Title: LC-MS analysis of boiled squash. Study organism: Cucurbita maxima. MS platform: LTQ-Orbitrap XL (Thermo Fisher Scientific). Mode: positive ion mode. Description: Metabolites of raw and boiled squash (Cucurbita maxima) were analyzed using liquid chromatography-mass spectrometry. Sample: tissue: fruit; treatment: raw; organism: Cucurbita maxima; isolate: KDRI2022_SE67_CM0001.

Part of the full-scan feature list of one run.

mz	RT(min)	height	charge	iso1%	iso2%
693.418	50.53	1.8e5	-	-	-
583.415	50.53	1.3e5	1	45	-
235.171	50.53	9.5e4	-	-	-
235.186	50.55	3.3e5	1	16	-
376.048	50.55	1.1e5	-	-	-
392.287	50.58	1.7e5	1	13	-
473.345	50.58	1.2e5	1	33	-
468.389	50.58	7.1e4	1	26	-
235.175	50.60	2.7e5	-	-	-
378.048	50.60	8.1e4	1	19	-
803.543	50.63	8.6e4	-	-	-
413.266	50.65	6.2e5	1	29	-
449.290	50.65	7.2e4	1	31	-
1096.861	50.65	7.1e4	1	19	-
391.284	50.68	6.9e5	-	-	-
619.436	50.75	2.9e5	1	38	11
618.428	50.75	2.1e5	-	-	-
429.318	50.75	1.6e5	1	27	-
601.425	50.75	1.4e5	1	34	-
376.029	50.75	1.0e5	-	-	-
235.169	50.78	1.1e5	-	-	-
694.422	50.80	7.5e4	-	-	-
1101.696	50.83	6.3e5	-	-	-
1094.855	50.85	2.6e5	1	80	-
609.302	50.85	8.9e4	-	-	-
235.175	50.90	3.1e5	-	-	-
616.408	50.93	8.7e4	-	-	-
385.292	50.95	2.7e5	1	20	-
609.257	50.98	9.3e4	-	-	-
658.510	50.98	8.1e4	1	34	-
341.266	51.08	3.6e5	1	14	-
344.316	51.10	1.9e5	1	22	-
366.298	51.13	2.2e5	1	22	-
429.261	51.15	1.2e5	1	30	-
1103.703	51.18	1.6e5	-	-	-
609.251	51.20	7.1e4	-	-	-
618.428	51.30	5.2e5	-	-	-
601.425	51.30	3.2e5	1	43	10
913.711	51.30	8.8e4	1	65	-
1119.630	51.33	9.7e4	2	134	-
